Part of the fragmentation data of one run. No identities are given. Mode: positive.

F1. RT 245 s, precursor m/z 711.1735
84.9986 | 4
87.0142 | 1
98.9790 | 1
115.0126 | 12
147.0210 | 3
213.0217 | 100
214.0253 | 11
215.0273 | 2
237.0749 | 1
265.0715 | 1
353.2204 | 2
425.1169 | 27
426.1206 | 8
427.1234 | 1

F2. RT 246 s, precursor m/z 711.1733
84.9982 | 4
87.0143 | 1
98.9794 | 1
115.0125 | 13
147.0203 | 1
213.0217 | 100
214.0249 | 10
215.0279 | 1
265.0720 | 1
353.2212 | 6
354.2245 | 1
359.2108 | 2
373.1893 | 2
383.1970 | 2
425.1170 | 26
426.1199 | 7
427.1227 | 1

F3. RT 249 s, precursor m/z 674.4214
125.9993 | 2
127.0071 | 3
185.0784 | 100
186.0839 | 20
187.0759 | 4
229.0714 | 9
230.0791 | 24
231.0815 | 3
335.2095 | 3
353.2212 | 2
359.2109 | 2
612.4196 | 4
613.4244 | 2
630.4303 | 27
631.4338 | 12
632.4327 | 3
656.4114 | 2
674.4211 | 23

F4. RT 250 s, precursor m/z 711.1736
84.9984 | 5
87.0141 | 2
98.9792 | 1
115.0125 | 15
213.0217 | 100
214.0253 | 10
215.0269 | 2
237.0766 | 1
265.0725 | 1
373.1904 | 2
425.1166 | 24
426.1211 | 7
427.1238 | 1

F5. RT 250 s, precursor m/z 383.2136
129.0449 | 3
143.0617 | 5
145.0779 | 4
155.0629 | 5
157.0788 | 11
169.0799 | 9
171.0959 | 14
181.0811 | 9
183.0967 | 12
195.0979 | 100
196.1017 | 15
197.1124 | 6
209.1143 | 12
221.1160 | 5
223.1313 | 7
250.1561 | 3
265.1810 | 10
383.2132 | 3

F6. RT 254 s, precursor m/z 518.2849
137.0728 | 13
179.1232 | 14
188.0505 | 38
277.2032 | 23
295.2143 | 40
303.2204 | 46
304.2206 | 17
311.2332 | 20
312.2399 | 29
351.1749 | 38
369.1867 | 100
370.1895 | 19
377.2609 | 37
387.1981 | 36
388.2024 | 13
457.2302 | 19
475.2398 | 34
499.3128 | 32

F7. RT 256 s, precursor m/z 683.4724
277.2033 | 1
295.2145 | 4
296.2183 | 2
319.2161 | 1
335.2094 | 23
336.2129 | 5
353.2209 | 100
354.2242 | 22
355.2267 | 3

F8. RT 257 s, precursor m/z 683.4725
277.2025 | 1
295.2144 | 4
296.2181 | 1
335.2094 | 24
336.2127 | 5
353.2208 | 100
354.2242 | 22
355.2267 | 3
357.1946 | 1

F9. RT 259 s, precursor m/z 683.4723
295.2143 | 3
335.2095 | 24
336.2128 | 5
351.2047 | 4
353.2207 | 100
354.2246 | 21
355.1793 | 2
355.2271 | 3
357.1951 | 4

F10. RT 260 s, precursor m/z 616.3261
151.0891 | 5
231.0269 | 7
256.1224 | 14
277.2033 | 16
278.2066 | 5
303.2217 | 6
307.2146 | 12
309.1786 | 8
335.1983 | 6
340.2203 | 7
353.2220 | 6
358.1472 | 20
359.1525 | 6
366.2366 | 11
469.2686 | 100
470.2715 | 29
471.2686 | 7
541.2929 | 14

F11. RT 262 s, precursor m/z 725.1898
103.0260 | 5
131.0239 | 52
132.0275 | 5
147.0205 | 100
148.0245 | 12
149.0361 | 12
213.0213 | 15
287.0423 | 42
288.0468 | 6
299.1891 | 5
335.2095 | 7
343.2161 | 5
357.1938 | 11
389.2209 | 6
409.2490 | 54
410.2533 | 20
411.2604 | 6
425.1172 | 5

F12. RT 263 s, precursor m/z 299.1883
105.0425 | 5
119.0596 | 4
130.0521 | 4
131.0605 | 12
143.0613 | 4
145.0778 | 100
146.0813 | 11
147.0933 | 7
157.0789 | 4
159.0944 | 4
161.0747 | 4
169.0802 | 9
171.0957 | 6
183.0967 | 3
185.1130 | 4
197.1134 | 12
284.1641 | 7
299.1884 | 32

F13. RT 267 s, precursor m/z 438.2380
95.0564 | 100
105.0414 | 76
109.0734 | 71
119.0589 | 66
121.0755 | 93
133.0756 | 72
135.0928 | 91
145.0779 | 100
147.0574 | 74
147.0945 | 74
162.0904 | 69
171.0951 | 75
173.1114 | 80
187.0930 | 74
267.1967 | 81
277.2020 | 71
283.1936 | 96
301.2058 | 98

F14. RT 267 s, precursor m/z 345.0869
95.0560 | 10
119.0595 | 11
131.0594 | 8
133.0778 | 11
139.0882 | 8
147.0931 | 8
159.0947 | 8
161.1116 | 7
171.0953 | 11
185.0798 | 8
259.0458 | 8
287.0417 | 15
315.0395 | 20
329.0570 | 18
330.0623 | 100
331.0670 | 14
343.2138 | 46
345.0853 | 40

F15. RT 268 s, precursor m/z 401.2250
131.0612 | 4
145.0418 | 5
147.0573 | 30
148.0599 | 4
159.0584 | 10
159.0947 | 4
161.0740 | 14
173.0750 | 12
175.0905 | 3
185.0763 | 3
187.0921 | 100
188.0952 | 16
199.0929 | 17
201.1086 | 9
213.1103 | 6
227.1260 | 5
283.1920 | 9
285.2082 | 3

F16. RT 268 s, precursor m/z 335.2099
95.0569 | 18
107.0581 | 15
121.0756 | 16
131.0606 | 14
135.0925 | 14
145.0780 | 18
147.0929 | 15
149.0724 | 13
159.0958 | 19
161.1108 | 14
189.1075 | 12
201.1454 | 21
253.1825 | 12
269.1746 | 14
271.1915 | 14
273.2092 | 23
333.1937 | 16
335.2091 | 100

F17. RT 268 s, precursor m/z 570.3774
125.0347 | 2
167.0857 | 1
171.0951 | 1
184.1133 | 100
185.1164 | 14
211.1300 | 1
267.1963 | 2
285.2084 | 2
297.1702 | 1
393.2680 | 1
455.3256 | 4
456.3298 | 1
570.3779 | 40

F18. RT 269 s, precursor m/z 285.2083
105.0426 | 5
109.0738 | 4
119.0592 | 4
129.0450 | 3
130.0525 | 5
131.0606 | 8
143.0619 | 7
145.0777 | 100
146.0812 | 11
147.0932 | 11
157.0785 | 6
159.0944 | 8
169.0796 | 3
171.0956 | 9
173.1113 | 3
185.1125 | 6
197.1142 | 3
285.2079 | 20

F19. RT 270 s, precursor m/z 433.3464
81.0393 | 29
93.0401 | 29
94.9948 | 40
95.0563 | 62
105.0421 | 43
107.0578 | 47
109.0745 | 50
121.0748 | 51
124.0136 | 34
133.0772 | 37
135.0923 | 52
149.1095 | 36
161.1117 | 27
189.1077 | 33
361.3013 | 85
379.3118 | 46
387.2208 | 43
419.2476 | 100

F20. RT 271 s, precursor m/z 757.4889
269.2114 | 4
335.2090 | 71
336.2128 | 14
337.2247 | 37
338.2280 | 7
407.2138 | 7
409.2285 | 19
410.2319 | 5
425.2239 | 13
426.2275 | 4
427.2399 | 51
428.2440 | 15
441.2199 | 7
443.2349 | 75
444.2386 | 22
445.2506 | 100
446.2537 | 23
447.2554 | 3

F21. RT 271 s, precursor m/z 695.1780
84.9985 | 7
115.0129 | 22
213.0218 | 100
214.0239 | 10
245.0545 | 9
263.0666 | 11
335.2094 | 17
337.2244 | 13
357.1942 | 6
367.2001 | 15
379.2026 | 8
381.2037 | 10
381.2540 | 7
383.1685 | 9
383.2315 | 10
401.1765 | 11
409.1201 | 47
410.1252 | 11

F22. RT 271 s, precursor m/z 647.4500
271.1923 | 1
277.2025 | 3
279.2189 | 5
295.2140 | 2
297.2320 | 2
317.2016 | 2
331.1771 | 5
332.1811 | 1
333.1933 | 14
334.1964 | 3
335.2093 | 93
336.2129 | 17
337.2247 | 100
338.2288 | 15
367.2023 | 1
371.2024 | 1
644.4163 | 1
645.4160 | 1

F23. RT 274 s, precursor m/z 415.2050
91.0246 | 4
105.0423 | 1
107.0579 | 12
108.0619 | 1
117.0439 | 2
119.0594 | 100
120.0627 | 10
123.0906 | 1
133.0400 | 4
135.0562 | 18
136.0591 | 2
157.0774 | 1
195.0993 | 2
299.1885 | 2
412.2776 | 1

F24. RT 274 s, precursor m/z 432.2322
91.0252 | 8
105.0421 | 8
107.0578 | 27
109.0735 | 7
118.0592 | 7
119.0593 | 100
120.0632 | 15
129.0298 | 9
133.0774 | 8
135.0563 | 67
135.0923 | 10
136.0599 | 9
145.0765 | 7
161.0737 | 7
255.1966 | 10
299.1899 | 8
301.2043 | 8
430.2583 | 9

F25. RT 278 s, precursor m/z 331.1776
243.0492 | 2
271.0473 | 3
286.0711 | 31
287.0744 | 4
313.0602 | 2
314.0674 | 100
315.0709 | 17
316.0729 | 3
329.0914 | 89
331.1786 | 1

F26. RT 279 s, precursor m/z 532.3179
127.0069 | 53
133.0762 | 4
143.0036 | 6
184.0543 | 5
185.0782 | 18
186.0820 | 6
200.0660 | 4
318.2887 | 6
429.2523 | 37
430.2537 | 13
445.2507 | 6
473.2441 | 7
488.3262 | 100
489.3304 | 34
490.3311 | 10
529.3149 | 5
529.3451 | 6
532.3232 | 13

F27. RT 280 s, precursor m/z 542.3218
86.0664 | 5
104.0791 | 24
105.0826 | 2
124.9745 | 5
184.0535 | 100
185.0560 | 6
207.9804 | 4
258.0954 | 2
337.2637 | 2
359.2478 | 1
481.3464 | 13
482.3501 | 3
524.3108 | 4
525.3143 | 2
542.3219 | 15

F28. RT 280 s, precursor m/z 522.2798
81.0392 | 6
95.0565 | 8
107.0583 | 4
109.0743 | 6
119.0593 | 4
121.0750 | 4
123.0910 | 5
133.0771 | 4
135.0923 | 5
147.0941 | 5
184.0536 | 9
185.0776 | 7
337.2637 | 100
338.2669 | 24
350.2600 | 4
387.3178 | 6
421.2456 | 6
480.3222 | 12

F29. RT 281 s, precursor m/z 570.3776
135.0920 | 2
147.0927 | 2
159.0953 | 2
171.0961 | 2
173.1120 | 3
184.1132 | 100
185.0780 | 3
185.1158 | 14
189.1062 | 2
197.1134 | 2
213.1444 | 2
230.0809 | 2
269.2132 | 2
567.3034 | 3
567.3512 | 3
568.2985 | 2
568.3533 | 3
570.3774 | 46

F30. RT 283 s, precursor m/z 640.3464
122.0342 | 10
140.0467 | 9
152.0477 | 15
170.0603 | 5
188.0722 | 36
189.0761 | 4
206.0837 | 8
220.0197 | 9
276.0503 | 3
294.0619 | 8
337.2640 | 100
338.2675 | 24
538.2906 | 17
539.2926 | 6
556.3016 | 39
557.3046 | 13
586.3125 | 5
604.3241 | 6

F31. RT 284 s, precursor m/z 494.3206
86.0663 | 5
95.0570 | 2
104.0793 | 24
107.0590 | 1
121.0747 | 1
124.9748 | 6
133.0771 | 2
147.0213 | 2
147.0939 | 1
184.0533 | 100
185.0563 | 5
258.0949 | 2
311.2437 | 6
414.2926 | 2
474.3171 | 3
476.3104 | 5
477.3137 | 1
494.3217 | 12

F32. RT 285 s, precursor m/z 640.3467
122.0342 | 12
140.0467 | 13
152.0475 | 7
170.0598 | 7
188.0722 | 32
189.0752 | 4
206.0838 | 7
220.0199 | 12
294.0614 | 8
337.2638 | 100
338.2675 | 28
538.2913 | 20
539.2952 | 6
556.3018 | 43
557.3052 | 15
586.3133 | 5
594.4085 | 5
604.3223 | 3

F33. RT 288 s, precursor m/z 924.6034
184.0535 | 100
185.0567 | 6
502.3272 | 2
520.3368 | 56
521.3400 | 16
522.3430 | 3

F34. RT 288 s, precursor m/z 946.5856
86.0664 | 2
104.0790 | 1
146.9591 | 10
184.0535 | 9
337.2641 | 6
338.2669 | 2
359.2472 | 1
478.2863 | 1
483.2445 | 37
484.2481 | 9
485.2535 | 2
520.3367 | 3
539.3090 | 1
542.3195 | 100
543.3228 | 28
544.3270 | 6
545.3286 | 1

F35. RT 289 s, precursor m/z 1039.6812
184.0533 | 100
185.0569 | 7
337.2641 | 10
338.2655 | 2
343.1086 | 2
444.2824 | 3
460.2803 | 2
478.2898 | 15
479.2903 | 4
480.3226 | 9
502.3264 | 2
520.3375 | 48
521.3404 | 15
522.3445 | 3
524.3140 | 10
525.3138 | 2
542.3207 | 5
1039.6741 | 5

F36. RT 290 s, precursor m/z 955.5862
154.9884 | 2
198.0340 | 1
216.0460 | 4
263.2232 | 4
306.2679 | 5
307.2710 | 1
337.2641 | 79
338.2673 | 18
339.2706 | 2
417.2338 | 4
418.2374 | 1
460.2778 | 26
461.2812 | 7
478.2889 | 100
479.2921 | 27
480.2946 | 4

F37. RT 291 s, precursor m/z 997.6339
104.0793 | 10
184.0535 | 18
185.0569 | 1
502.3260 | 5
503.3294 | 1
520.3371 | 100
521.3403 | 28
522.3430 | 6

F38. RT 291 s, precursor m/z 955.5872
104.0791 | 23
105.0823 | 2
184.0531 | 23
337.2641 | 7
478.2895 | 5
483.2454 | 14
484.2477 | 2
502.3262 | 5
520.3372 | 100
521.3409 | 29
522.3435 | 5
532.3417 | 2
539.3118 | 5
539.8148 | 3
542.3206 | 26
543.3225 | 6
798.9796 | 3
799.4860 | 3

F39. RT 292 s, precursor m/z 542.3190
86.0663 | 6
104.0793 | 42
105.0823 | 3
124.9739 | 2
146.9586 | 20
164.9710 | 1
176.9735 | 1
184.0534 | 30
185.0560 | 1
337.2639 | 12
338.2672 | 3
359.2477 | 1
439.2162 | 2
483.2441 | 100
484.2474 | 28
485.2505 | 5
526.3221 | 1
542.3199 | 13

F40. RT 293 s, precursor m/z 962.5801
104.0793 | 17
483.2448 | 33
484.2480 | 8
485.2513 | 2
520.3376 | 2
539.3115 | 2
539.8116 | 2
542.3197 | 100
543.3230 | 29
544.3270 | 6

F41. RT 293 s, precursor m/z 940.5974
104.0793 | 11
184.0535 | 23
185.0567 | 1
337.2637 | 1
379.2765 | 1
477.2574 | 1
502.3265 | 5
503.3296 | 1
518.2863 | 1
520.3371 | 100
521.3409 | 28
522.3433 | 5
542.3193 | 2

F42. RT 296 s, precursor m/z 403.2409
133.0770 | 25
147.0574 | 19
147.0938 | 20
149.0723 | 17
159.0951 | 23
161.1110 | 26
171.0952 | 17
173.1112 | 33
175.0912 | 24
175.1282 | 51
187.0920 | 19
187.1292 | 18
257.2118 | 96
258.2158 | 20
270.1845 | 40
283.1923 | 26
285.2085 | 100
286.2111 | 22

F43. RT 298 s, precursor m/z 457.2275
81.0397 | 2
85.0714 | 2
95.0569 | 4
98.9564 | 3
109.0740 | 3
120.9403 | 3
123.0911 | 2
154.9881 | 5
194.9836 | 2
239.2218 | 3
282.2662 | 17
283.2691 | 5
313.2626 | 100
314.2657 | 31
315.2687 | 4
337.2640 | 15
338.2675 | 4
457.2285 | 6

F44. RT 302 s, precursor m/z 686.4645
163.0901 | 2
193.1037 | 1
253.1807 | 2
255.1965 | 2
271.1922 | 4
272.1996 | 12
273.2039 | 2
275.1508 | 2
300.1964 | 2
301.2043 | 100
302.2077 | 22
303.2112 | 3
318.2082 | 11
319.2111 | 2
335.2112 | 6
336.2150 | 1
352.2388 | 2
357.1948 | 7

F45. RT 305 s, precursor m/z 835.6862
147.0567 | 10
154.9880 | 14
171.0959 | 22
263.2226 | 14
267.1971 | 21
283.1919 | 26
285.2083 | 39
321.2325 | 9
337.2652 | 17
343.2141 | 11
361.2264 | 10
401.2229 | 18
403.2411 | 100
404.2443 | 21
425.2235 | 11
497.2862 | 11
790.5415 | 12
792.5589 | 12

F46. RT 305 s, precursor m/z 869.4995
98.9553 | 5
109.0742 | 4
135.0924 | 3
147.0208 | 7
151.1248 | 3
154.9877 | 41
173.0003 | 12
245.2106 | 17
263.2232 | 50
264.2256 | 11
283.1930 | 4
321.2315 | 4
337.2635 | 100
338.2680 | 22
401.2254 | 4
417.2331 | 14
418.2346 | 3
425.2242 | 4

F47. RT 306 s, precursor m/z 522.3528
86.0667 | 4
104.0793 | 22
105.0826 | 1
124.9745 | 5
166.0416 | 1
184.0535 | 100
185.0568 | 6
258.0961 | 3
339.2797 | 3
417.2906 | 4
433.2867 | 24
434.2908 | 6
504.3410 | 5
505.3470 | 1
520.3564 | 5
522.3529 | 18

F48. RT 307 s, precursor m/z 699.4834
265.1812 | 10
267.1982 | 7
293.1959 | 9
299.1880 | 8
317.1990 | 9
321.2312 | 6
343.2143 | 100
344.2184 | 22
349.2285 | 12
361.2256 | 45
362.2291 | 12
377.2219 | 34
426.2286 | 8
427.2404 | 28
428.2448 | 9
697.3954 | 7
697.4286 | 7
697.4709 | 8

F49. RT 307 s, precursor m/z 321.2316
81.0396 | 2
95.0569 | 4
107.0573 | 3
109.0378 | 10
109.0739 | 2
121.0746 | 3
123.0549 | 44
124.0587 | 3
133.0762 | 3
135.0564 | 8
137.0717 | 3
179.1227 | 100
180.1263 | 10
193.1393 | 4
265.1656 | 27
266.1696 | 3
303.2208 | 4
321.2317 | 30

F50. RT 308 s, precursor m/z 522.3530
86.0665 | 4
104.0794 | 22
105.0828 | 1
124.9741 | 5
184.0536 | 100
185.0566 | 6
258.0963 | 2
339.2795 | 3
417.2908 | 1
421.2456 | 1
433.2855 | 7
434.2908 | 1
480.3196 | 3
502.3263 | 1
504.3437 | 3
505.3445 | 1
520.3397 | 4
522.3514 | 11

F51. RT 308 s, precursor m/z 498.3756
95.0568 | 5
109.0747 | 7
144.0775 | 6
154.9880 | 6
159.0932 | 5
173.1119 | 5
184.0552 | 14
236.1339 | 100
237.1369 | 18
317.1963 | 4
337.2633 | 14
338.2661 | 6
480.3652 | 15
481.3713 | 5
495.3910 | 28
496.3445 | 5
496.3969 | 17
498.3756 | 86

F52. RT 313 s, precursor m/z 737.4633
140.9924 | 6
199.0550 | 5
274.1652 | 4
285.2099 | 3
299.1504 | 6
317.1980 | 12
318.2025 | 4
325.2051 | 8
343.2147 | 5
399.2425 | 12
415.2033 | 20
416.2049 | 5
421.2268 | 12
425.2228 | 3
441.2170 | 4
443.2346 | 100
444.2405 | 31
445.2487 | 9

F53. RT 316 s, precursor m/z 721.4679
159.0954 | 5
171.0947 | 5
267.1966 | 5
269.2113 | 9
285.2079 | 6
299.1909 | 5
301.2018 | 6
309.2668 | 6
317.1976 | 19
349.2264 | 9
351.2416 | 15
395.2323 | 6
409.2269 | 10
425.2243 | 11
427.2392 | 100
428.2434 | 29
429.2453 | 5
719.4734 | 6

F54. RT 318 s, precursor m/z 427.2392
95.0570 | 3
107.0586 | 3
121.0749 | 3
133.0763 | 3
140.9914 | 4
145.0779 | 3
161.1110 | 3
189.1080 | 5
191.0874 | 3
257.2135 | 3
269.2132 | 4
285.2077 | 11
286.2110 | 3
327.2211 | 3
407.2893 | 4
409.2305 | 6
425.2241 | 15
427.2391 | 100

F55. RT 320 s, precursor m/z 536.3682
86.0668 | 4
95.0565 | 2
104.0791 | 25
105.0821 | 2
124.9738 | 7
135.0912 | 2
159.0939 | 2
173.1121 | 4
184.0538 | 100
185.0548 | 7
185.0803 | 3
258.0944 | 3
353.2964 | 4
387.2453 | 2
517.3488 | 4
518.3549 | 5
534.3710 | 2
536.3665 | 21

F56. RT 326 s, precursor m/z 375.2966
157.0791 | 47
195.0970 | 38
197.1140 | 16
207.0986 | 20
208.1057 | 16
209.1143 | 42
210.1196 | 16
211.1304 | 19
221.1158 | 22
222.1233 | 16
223.1308 | 34
234.1248 | 18
235.1323 | 74
236.1371 | 22
249.1483 | 80
250.1558 | 76
251.1624 | 49
375.2961 | 100

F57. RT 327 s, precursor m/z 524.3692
86.0664 | 7
97.0722 | 6
104.0791 | 22
124.9756 | 7
127.0085 | 15
135.0922 | 6
145.0193 | 23
147.0941 | 7
184.0538 | 100
185.0565 | 7
185.0774 | 21
186.0862 | 11
421.2458 | 28
480.3214 | 85
481.3246 | 26
483.3249 | 6
521.3424 | 13
522.3509 | 12

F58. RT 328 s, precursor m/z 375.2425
95.0570 | 14
121.0776 | 7
129.0295 | 7
145.0747 | 9
147.0224 | 9
147.0942 | 8
149.1087 | 8
159.0934 | 8
163.1280 | 7
173.1106 | 12
234.1207 | 7
235.1304 | 10
236.1440 | 14
247.1357 | 7
249.1488 | 8
250.1572 | 8
328.2530 | 7
375.2428 | 100

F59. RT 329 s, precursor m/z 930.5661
127.0369 | 28
184.0533 | 100
265.1793 | 27
267.1948 | 51
269.2150 | 33
420.2684 | 25
439.2390 | 40
467.3086 | 62
468.3047 | 25
473.3393 | 41
481.2902 | 35
482.2886 | 39
483.3051 | 46
484.3153 | 28
544.3055 | 36
806.5253 | 31
927.5716 | 34
930.5622 | 59

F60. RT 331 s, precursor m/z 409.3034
105.0431 | 44
131.0609 | 44
133.0764 | 48
145.0774 | 74
147.0932 | 59
157.0795 | 100
159.0942 | 55
171.0958 | 47
183.0981 | 62
185.1123 | 67
197.1126 | 71
209.1140 | 43
211.1303 | 48
223.1309 | 51
237.1482 | 59
249.1468 | 42
391.2918 | 68
409.3036 | 60

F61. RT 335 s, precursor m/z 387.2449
117.0432 | 4
123.0910 | 3
131.0606 | 26
132.0642 | 3
133.0764 | 5
143.0619 | 5
145.0775 | 6
157.0785 | 3
159.0948 | 15
171.0952 | 10
173.1117 | 100
174.1151 | 15
185.1128 | 16
187.1289 | 6
199.1295 | 4
213.1457 | 3
269.2121 | 5
385.2849 | 16

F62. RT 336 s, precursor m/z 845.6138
350.2316 | 7
425.2236 | 7
441.2195 | 11
443.2343 | 11
446.2935 | 16
464.3041 | 18
477.3376 | 25
573.3986 | 35
574.4014 | 13
591.4094 | 41
592.4133 | 12
700.5007 | 78
701.5037 | 34
702.5055 | 7
718.5113 | 62
719.5153 | 26
843.4683 | 7
845.6136 | 100

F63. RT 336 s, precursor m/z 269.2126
95.0562 | 6
105.0419 | 9
117.0435 | 10
128.0372 | 6
129.0446 | 12
131.0610 | 89
133.0776 | 16
143.0620 | 24
145.0770 | 20
157.0781 | 11
159.0950 | 21
170.0876 | 7
171.0962 | 8
173.1112 | 100
174.1156 | 14
185.1134 | 32
187.1275 | 7
199.1284 | 7

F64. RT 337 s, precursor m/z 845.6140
425.2232 | 7
441.2193 | 7
443.2344 | 11
446.2940 | 14
464.3055 | 17
477.3379 | 24
573.3979 | 36
574.4003 | 12
591.4091 | 37
592.4121 | 12
700.4990 | 77
701.5042 | 35
702.5067 | 8
718.5108 | 65
719.5134 | 26
720.5161 | 7
843.4683 | 7
845.6132 | 100

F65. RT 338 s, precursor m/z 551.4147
100.0837 | 14
121.0770 | 5
135.0927 | 6
142.0993 | 45
143.1032 | 6
170.0958 | 100
171.1004 | 14
173.1105 | 9
184.0533 | 6
221.0749 | 13
224.1473 | 42
225.1517 | 8
297.2055 | 41
298.2079 | 10
424.3130 | 9
548.3652 | 7
549.3674 | 15
549.4303 | 8

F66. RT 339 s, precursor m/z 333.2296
81.0396 | 14
93.0399 | 11
123.0572 | 9
133.0770 | 13
135.0547 | 13
145.0775 | 9
149.0688 | 7
159.0947 | 16
161.0726 | 7
165.0655 | 8
171.0977 | 9
179.1210 | 9
243.1954 | 10
271.1941 | 23
315.1805 | 8
331.1833 | 15
331.2104 | 43
333.2306 | 100

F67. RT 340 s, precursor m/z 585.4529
95.0565 | 100
109.0746 | 55
119.0594 | 43
133.0771 | 59
145.0787 | 45
147.0947 | 39
159.0937 | 45
161.1120 | 46
171.0955 | 49
173.1119 | 50
175.1279 | 52
191.1604 | 55
213.1471 | 43
285.2062 | 49
491.3651 | 39
502.3822 | 42
583.3705 | 45
583.4081 | 54

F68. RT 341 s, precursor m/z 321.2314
95.0564 | 5
107.0584 | 4
109.0375 | 10
109.0742 | 3
119.0591 | 3
121.0753 | 4
123.0547 | 62
124.0583 | 5
135.0561 | 11
137.0721 | 5
149.0740 | 3
179.1228 | 100
180.1264 | 11
265.1661 | 52
266.1693 | 7
279.1822 | 3
303.2204 | 7
321.2317 | 47

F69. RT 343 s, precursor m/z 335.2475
93.0409 | 5
95.0571 | 9
107.0576 | 8
109.0372 | 8
109.0736 | 5
119.0597 | 5
121.0750 | 6
123.0547 | 52
124.0584 | 4
135.0560 | 8
137.0720 | 8
149.1093 | 7
179.1227 | 100
180.1265 | 11
193.1395 | 5
279.1821 | 16
303.2200 | 9
335.2479 | 43

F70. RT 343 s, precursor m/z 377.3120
157.0792 | 68
159.0942 | 20
183.0961 | 15
195.0981 | 33
197.1135 | 17
208.1068 | 17
209.1153 | 35
211.1302 | 19
221.1145 | 14
223.1310 | 36
235.1318 | 57
236.1381 | 16
249.1489 | 76
250.1558 | 71
251.1631 | 54
252.1703 | 18
375.2969 | 100
377.3110 | 24

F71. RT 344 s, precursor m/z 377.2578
157.0784 | 28
183.0960 | 9
195.0973 | 16
197.1133 | 10
208.1055 | 9
209.1149 | 24
211.1295 | 10
221.1144 | 9
223.1299 | 19
234.1245 | 10
235.1319 | 33
236.1381 | 11
249.1488 | 43
250.1555 | 39
251.1629 | 26
337.1945 | 10
375.2959 | 51
377.2584 | 100

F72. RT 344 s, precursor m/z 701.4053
137.0356 | 30
203.1253 | 9
221.1367 | 12
231.1219 | 6
249.1335 | 100
250.1371 | 17
267.1455 | 23
269.2127 | 11
323.1751 | 11
337.2629 | 10
585.4138 | 75
586.4177 | 36
587.4202 | 8
603.4263 | 6
667.4688 | 12
668.4750 | 5
684.4970 | 17
685.4987 | 7

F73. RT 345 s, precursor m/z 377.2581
89.0307 | 12
130.9767 | 7
133.0616 | 9
135.0925 | 6
147.0931 | 7
148.9880 | 6
157.0798 | 7
195.1026 | 8
235.1317 | 9
249.1496 | 7
251.0305 | 9
251.1655 | 5
319.1789 | 7
320.1877 | 5
337.1936 | 11
338.1992 | 7
375.2856 | 6
377.2574 | 100

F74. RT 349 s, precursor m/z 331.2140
91.0254 | 8
93.0403 | 14
95.0574 | 6
107.0569 | 10
109.0734 | 12
119.0603 | 6
121.0763 | 8
123.0916 | 9
133.0788 | 12
135.0910 | 14
143.0619 | 9
145.0771 | 8
157.0811 | 7
161.1095 | 7
179.1252 | 8
189.1080 | 7
329.2350 | 10
331.2129 | 100

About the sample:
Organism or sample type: Collybia cookei
Mass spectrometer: impact HD
Study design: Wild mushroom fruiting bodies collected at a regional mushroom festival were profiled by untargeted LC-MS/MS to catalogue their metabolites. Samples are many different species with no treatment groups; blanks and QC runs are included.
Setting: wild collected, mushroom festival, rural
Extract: methanol
Material: mushroom fruiting body tissue
Project: Mount Pisgah Mushrooms 2019 Samples
